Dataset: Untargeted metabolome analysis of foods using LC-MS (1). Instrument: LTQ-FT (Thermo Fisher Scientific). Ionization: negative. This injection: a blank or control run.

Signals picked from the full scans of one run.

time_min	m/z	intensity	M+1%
36.61	394.577	7.3e2	-
36.61	1104.772	5.7e2	-
36.67	552.407	9.3e2	-
36.67	424.929	7.4e2	-
36.67	460.339	6.3e2	-
36.73	613.753	8.4e2	-
36.79	690.504	1.2e3	-
36.85	789.145	8.3e2	-
36.97	613.795	1.5e3	-
36.97	920.678	5.7e2	-
36.97	502.203	5.7e2	-
37.02	394.590	8.4e2	-
37.02	1380.988	7.6e2	-
37.13	690.519	1.6e3	-
37.20	552.413	1.1e3	-
37.20	424.936	8.3e2	-
37.20	394.584	8.2e2	-
37.32	613.802	1.5e3	-
37.51	394.596	8.1e2	-
37.51	424.951	6.3e2	-
37.58	1380.967	7.6e2	-
37.58	920.665	5.9e2	-
37.64	690.529	1.7e3	-
37.64	613.808	1.6e3	-
37.64	789.176	1.1e3	-
37.64	424.946	8.8e2	-
37.64	460.359	6.9e2	-
37.64	502.208	6.4e2	-
37.69	1381.019	8.6e2	-
37.69	920.700	6.4e2	-
37.75	394.576	7.2e2	-
37.88	552.432	1.1e3	-
37.94	690.542	1.6e3	-
37.94	613.822	1.6e3	-
37.94	336.857	1.6e3	-
37.94	789.187	1.1e3	-
37.94	424.957	8.2e2	-
37.94	340.834	7.9e2	-
37.94	190.928	6.4e2	-
37.94	518.089	5.4e2	-
38.00	460.352	6.9e2	-
38.06	613.800	1.5e3	-
38.06	1104.805	6.7e2	-
38.06	502.202	5.9e2	-
38.13	789.198	6.5e2	-
38.24	690.504	1.6e3	-
38.24	613.786	1.6e3	-
38.24	552.409	1.1e3	-
38.24	394.581	8.5e2	-
38.24	424.932	8.2e2	-
38.24	460.342	6.6e2	-
38.36	552.420	1.1e3	-
38.36	424.939	9.0e2	-
38.36	394.590	8.7e2	-
38.42	690.518	1.7e3	-
38.42	1380.990	7.8e2	-
38.62	502.194	5.1e2	-
38.68	613.769	1.0e3	-
38.68	552.393	6.4e2	-
38.74	690.537	1.6e3	-
38.74	789.175	1.0e3	-
38.74	552.431	9.8e2	-
38.74	424.949	7.2e2	-
38.74	460.359	5.7e2	-
38.80	613.811	1.5e3	-
38.80	424.953	7.7e2	-
38.80	394.600	6.9e2	-
38.80	920.703	6.0e2	-
38.80	1104.833	5.9e2	-
38.80	502.217	5.8e2	-
38.91	690.518	1.6e3	-
38.91	789.159	1.2e3	-
38.91	460.350	5.9e2	-
39.03	613.779	1.6e3	-
39.03	690.500	1.5e3	-
39.03	789.137	1.0e3	-
39.03	552.405	1.0e3	-
39.03	460.339	5.7e2	-
39.03	502.189	5.2e2	-
39.10	789.165	1.2e3	-
39.10	502.206	6.3e2	-
39.16	613.802	1.5e3	-
39.16	690.527	1.4e3	-
39.16	424.945	8.4e2	-
39.16	394.593	7.7e2	-
39.16	460.355	6.4e2	-
39.16	920.690	5.9e2	-
39.16	1104.810	5.6e2	-
39.29	613.826	8.3e2	-
39.29	1104.847	6.4e2	-
39.35	690.540	1.6e3	-
39.35	613.815	1.4e3	-
39.35	552.433	1.0e3	-
39.35	394.604	7.7e2	-
39.35	920.715	5.7e2	-
39.53	613.786	1.5e3	-
39.53	394.583	8.7e2	-
39.53	424.934	8.7e2	-
39.60	424.952	9.6e2	-
39.60	394.598	8.5e2	-
